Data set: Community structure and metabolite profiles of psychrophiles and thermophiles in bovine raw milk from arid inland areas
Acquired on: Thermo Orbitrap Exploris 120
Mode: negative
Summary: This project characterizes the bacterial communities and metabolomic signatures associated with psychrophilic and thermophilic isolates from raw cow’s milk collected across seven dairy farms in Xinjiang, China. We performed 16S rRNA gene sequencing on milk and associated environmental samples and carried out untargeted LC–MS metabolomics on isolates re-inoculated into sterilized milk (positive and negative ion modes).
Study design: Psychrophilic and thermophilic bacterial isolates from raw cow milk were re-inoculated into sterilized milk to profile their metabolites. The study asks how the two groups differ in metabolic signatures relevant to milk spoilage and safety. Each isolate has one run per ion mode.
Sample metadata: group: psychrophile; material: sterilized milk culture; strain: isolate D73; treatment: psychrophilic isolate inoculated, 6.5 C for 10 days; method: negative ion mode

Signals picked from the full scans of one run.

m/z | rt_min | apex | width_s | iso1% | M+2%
683.009 | 5.64 | 1.7e4 | 2 | - | -
700.495 | 5.64 | 1.4e4 | 3 | - | -
814.561 | 5.64 | 2.4e4 | 6 | - | -
255.968 | 5.64 | 1.8e4 | 1 | - | -
821.632 | 5.64 | 1.7e4 | 1 | - | -
433.193 | 5.65 | 3.0e4 | 8 | - | -
745.504 | 5.65 | 2.9e4 | 6 | - | -
300.999 | 5.65 | 2.7e4 | 8 | - | -
930.609 | 5.65 | 2.6e4 | 6 | - | -
429.198 | 5.65 | 2.2e4 | 8 | - | -
144.046 | 5.65 | 2.0e4 | 3 | - | -
178.051 | 5.65 | 1.9e4 | 3 | - | -
856.663 | 5.65 | 1.7e4 | 1 | - | -
146.966 | 5.65 | 1.5e4 | 2 | - | -
459.203 | 5.65 | 9.7e4 | 3 | 33 | -
118.927 | 5.65 | 6.7e4 | 2 | - | -
154.947 | 5.65 | 3.0e4 | 21 | - | -
587.330 | 5.65 | 2.6e4 | 5 | - | -
183.005 | 5.65 | 2.1e4 | 16 | - | -
399.275 | 5.65 | 2.0e4 | 7 | - | -
145.051 | 5.65 | 1.9e4 | 2 | - | -
304.044 | 5.66 | 9.3e4 | 2 | 23 | -
122.000 | 5.66 | 2.4e4 | 14 | - | -
849.649 | 5.66 | 2.0e4 | 9 | - | -
654.163 | 5.66 | 1.7e4 | 2 | - | -
339.124 | 5.66 | 8.7e4 | 2 | 20 | -
315.254 | 5.66 | 6.4e4 | 3 | - | -
421.980 | 5.66 | 3.3e4 | 1 | - | -
281.046 | 5.66 | 2.5e4 | 2 | - | -
300.254 | 5.66 | 2.2e4 | 2 | - | -
581.139 | 5.66 | 2.0e4 | 8 | - | -
842.590 | 5.66 | 1.9e4 | 3 | - | -
155.010 | 5.66 | 1.7e4 | 3 | - | -
833.317 | 5.67 | 1.4e5 | 2 | 60 | 38
697.392 | 5.67 | 9.9e4 | 3 | 43 | -
395.244 | 5.67 | 7.7e4 | 3 | 38 | -
493.119 | 5.67 | 6.6e4 | 2 | - | -
301.239 | 5.67 | 4.1e4 | 3 | - | -
773.259 | 5.67 | 2.9e4 | 2 | - | -
610.303 | 5.67 | 2.4e4 | 2 | - | -
849.598 | 5.67 | 2.4e4 | 7 | - | -
114.936 | 5.67 | 1.9e4 | 7 | - | -
469.211 | 5.67 | 1.9e4 | 4 | - | -
138.971 | 5.67 | 1.9e4 | 2 | - | -
564.345 | 5.67 | 1.9e4 | 2 | - | -
239.067 | 5.67 | 1.9e4 | 2 | - | -
637.286 | 5.67 | 1.7e4 | 4 | - | -
360.276 | 5.67 | 1.7e4 | 2 | - | -
713.293 | 5.67 | 9.8e4 | 2 | 52 | 32
421.188 | 5.67 | 6.5e4 | 3 | - | -
438.178 | 5.67 | 4.4e4 | 2 | - | -
893.283 | 5.67 | 3.6e4 | 2 | - | -
543.203 | 5.67 | 3.3e4 | 4 | - | -
977.213 | 5.67 | 2.8e4 | 5 | - | -
552.181 | 5.67 | 2.5e4 | 7 | - | -
890.499 | 5.67 | 2.0e4 | 4 | - | -
815.306 | 5.68 | 1.0e5 | 2 | 58 | 48
118.927 | 5.68 | 6.1e4 | 2 | - | -
411.159 | 5.68 | 5.2e4 | 2 | - | -
463.328 | 5.68 | 4.0e4 | 3 | - | -
431.221 | 5.68 | 3.5e4 | 4 | - | -
896.544 | 5.68 | 2.8e4 | 2 | - | -
409.236 | 5.68 | 2.8e4 | 2 | - | -
854.592 | 5.68 | 2.8e4 | 5 | - | -
255.197 | 5.68 | 2.3e4 | 7 | - | -
155.994 | 5.68 | 2.2e4 | 25 | - | -
313.072 | 5.68 | 2.2e4 | 2 | - | -
578.312 | 5.68 | 1.1e5 | 2 | 30 | 30
660.272 | 5.68 | 8.7e4 | 2 | 68 | -
583.028 | 5.68 | 7.8e4 | 4 | 40 | -
491.090 | 5.68 | 7.7e4 | 4 | - | -
542.336 | 5.68 | 6.5e4 | 3 | - | -
605.332 | 5.68 | 5.8e4 | 2 | - | -
588.341 | 5.68 | 5.4e4 | 2 | - | -
819.299 | 5.68 | 3.7e4 | 1 | - | -
694.957 | 5.68 | 3.3e4 | 1 | - | -
763.453 | 5.68 | 2.9e4 | 1 | - | -
623.257 | 5.68 | 2.8e4 | 5 | - | -
334.051 | 5.68 | 2.6e4 | 13 | - | -
173.050 | 5.68 | 2.6e4 | 13 | - | -
501.070 | 5.69 | 1.1e5 | 2 | - | -
313.239 | 5.69 | 7.1e4 | 6 | - | -
451.131 | 5.69 | 2.7e4 | 4 | - | -
611.022 | 5.69 | 2.6e4 | 3 | - | -
114.056 | 5.69 | 2.4e4 | 5 | - | -
510.101 | 5.69 | 2.1e4 | 2 | - | -
337.185 | 5.69 | 9.6e4 | 8 | 22 | -
113.025 | 5.69 | 3.0e4 | 8 | - | -
194.900 | 5.69 | 2.5e4 | 3 | - | -
466.057 | 5.69 | 2.1e4 | 2 | - | -
371.157 | 5.69 | 2.1e4 | 2 | - | -
873.668 | 5.69 | 1.9e4 | 2 | - | -
543.288 | 5.69 | 1.7e4 | 2 | - | -
868.526 | 5.70 | 3.6e4 | 1 | - | -
140.986 | 5.70 | 3.0e4 | 30 | - | -
621.135 | 5.70 | 2.9e4 | 2 | - | -
409.166 | 5.70 | 2.7e4 | 3 | - | -
598.316 | 5.70 | 2.5e4 | 9 | - | -
805.301 | 5.70 | 2.0e5 | 3 | 62 | 39
685.276 | 5.70 | 1.6e5 | 2 | 45 | 28
499.150 | 5.70 | 7.1e4 | 3 | 35 | -
455.143 | 5.70 | 4.3e4 | 3 | - | -
790.292 | 5.70 | 3.8e4 | 2 | - | -
296.829 | 5.70 | 3.1e4 | 3 | - | -
475.114 | 5.70 | 3.1e4 | 2 | - | -
464.106 | 5.70 | 2.7e4 | 4 | - | -
137.987 | 5.70 | 2.5e4 | 9 | - | -
549.215 | 5.70 | 2.4e4 | 2 | - | -
112.988 | 5.70 | 2.3e4 | 3 | - | -
349.008 | 5.70 | 2.2e4 | 5 | - | -
183.030 | 5.70 | 2.1e4 | 2 | - | -
649.091 | 5.70 | 2.1e4 | 9 | - | -
787.290 | 5.71 | 1.4e5 | 3 | 67 | 34
673.359 | 5.71 | 1.2e5 | 2 | 48 | -
465.103 | 5.71 | 1.1e5 | 3 | 26 | -
383.143 | 5.71 | 1.0e5 | 4 | 25 | 41
657.461 | 5.71 | 9.7e4 | 3 | 46 | -
299.027 | 5.71 | 7.8e4 | 3 | - | -
410.162 | 5.71 | 6.3e4 | 4 | - | -
423.115 | 5.71 | 5.6e4 | 2 | - | -
531.118 | 5.71 | 5.6e4 | 6 | - | -
865.267 | 5.71 | 4.8e4 | 3 | 53 | -
791.282 | 5.71 | 3.9e4 | 3 | - | -
200.859 | 5.71 | 3.6e4 | 33 | - | -
849.523 | 5.71 | 3.3e4 | 3 | - | -
724.465 | 5.71 | 3.0e4 | 1 | - | -
144.927 | 5.71 | 2.7e4 | 8 | - | -
667.301 | 5.71 | 2.6e4 | 1 | - | -
183.012 | 5.71 | 2.4e4 | 2 | - | -
683.009 | 5.71 | 2.2e4 | 3 | - | -
138.890 | 5.71 | 2.1e4 | 3 | - | -
196.886 | 5.71 | 2.1e4 | 2 | - | -
165.837 | 5.71 | 1.9e4 | 4 | - | -
690.140 | 5.71 | 1.8e4 | 7 | - | -
651.377 | 5.71 | 2.0e5 | 3 | 45 | 17
171.832 | 5.71 | 1.9e5 | 55 | - | -
735.437 | 5.71 | 6.5e4 | 2 | 53 | -
435.836 | 5.71 | 4.6e4 | 2 | - | -
234.820 | 5.71 | 4.4e4 | 4 | - | -
613.237 | 5.71 | 3.8e4 | 3 | - | -
182.989 | 5.71 | 2.9e4 | 17 | - | -
116.921 | 5.71 | 2.6e4 | 3 | - | -
433.839 | 5.71 | 2.5e4 | 1 | - | -
631.199 | 5.72 | 5.0e4 | 3 | - | -
745.243 | 5.72 | 4.1e4 | 3 | 74 | -
292.837 | 5.72 | 3.2e4 | 4 | - | -
437.833 | 5.72 | 3.2e4 | 1 | - | -
397.369 | 5.72 | 3.2e4 | 10 | - | -
525.035 | 5.72 | 3.0e4 | 3 | - | -
279.109 | 5.72 | 2.6e4 | 2 | - | -
299.776 | 5.72 | 2.3e4 | 3 | - | -
291.001 | 5.72 | 3.4e4 | 3 | - | -
320.039 | 5.72 | 3.2e4 | 2 | - | -
833.262 | 5.72 | 3.1e4 | 2 | - | -
181.072 | 5.72 | 2.7e4 | 8 | - | -
239.913 | 5.72 | 2.6e4 | 9 | - | -
343.886 | 5.72 | 2.5e4 | 2 | - | -
182.993 | 5.72 | 1.9e4 | 3 | - | -
773.295 | 5.73 | 1.9e5 | 2 | 61 | 31
755.285 | 5.73 | 1.8e5 | 2 | 57 | 37
619.371 | 5.73 | 7.4e4 | 2 | 47 | -
316.779 | 5.73 | 6.2e4 | 4 | - | -
467.145 | 5.73 | 3.6e4 | 2 | - | -
532.120 | 5.73 | 3.3e4 | 5 | - | -
351.138 | 5.73 | 3.3e4 | 2 | - | -
507.354 | 5.73 | 2.9e4 | 3 | - | -
581.232 | 5.73 | 2.6e4 | 1 | - | -
255.822 | 5.73 | 2.5e4 | 2 | - | -
317.780 | 5.73 | 2.5e4 | 3 | - | -
407.247 | 5.73 | 2.1e4 | 2 | - | -
827.565 | 5.73 | 2.0e4 | 3 | - | -
441.192 | 5.73 | 2.0e4 | 6 | - | -
178.051 | 5.73 | 1.9e4 | 2 | - | -
653.271 | 5.73 | 9.5e4 | 2 | 54 | -
311.223 | 5.73 | 6.1e4 | 5 | - | -
585.081 | 5.73 | 5.5e4 | 20 | 38 | -
641.354 | 5.73 | 5.0e4 | 1 | - | -
713.238 | 5.73 | 4.7e4 | 2 | - | -
827.164 | 5.73 | 4.3e4 | 5 | - | -
361.167 | 5.73 | 4.3e4 | 3 | - | -
433.097 | 5.73 | 2.8e4 | 1 | - | -
216.861 | 5.73 | 2.7e4 | 2 | - | -
447.157 | 5.73 | 2.6e4 | 5 | - | -
378.157 | 5.73 | 2.5e4 | 1 | - | -
196.853 | 5.73 | 2.4e4 | 22 | - | -
709.162 | 5.73 | 2.3e4 | 1 | - | -
182.010 | 5.73 | 2.2e4 | 2 | - | -
647.315 | 5.73 | 2.1e4 | 2 | - | -
703.431 | 5.73 | 2.1e4 | 1 | - | -
483.275 | 5.74 | 4.2e4 | 3 | - | -
856.607 | 5.74 | 3.0e4 | 1 | - | -
759.278 | 5.74 | 2.8e4 | 2 | - | -
464.148 | 5.74 | 2.6e4 | 3 | - | -
817.518 | 5.74 | 2.6e4 | 1 | - | -
745.401 | 5.74 | 2.5e4 | 2 | - | -
497.152 | 5.75 | 1.9e5 | 2 | 25 | -
327.164 | 5.75 | 1.3e5 | 3 | 18 | -
118.927 | 5.75 | 7.7e4 | 4 | - | -
244.986 | 5.75 | 3.6e4 | 24 | - | -
537.145 | 5.75 | 3.2e4 | 2 | - | -
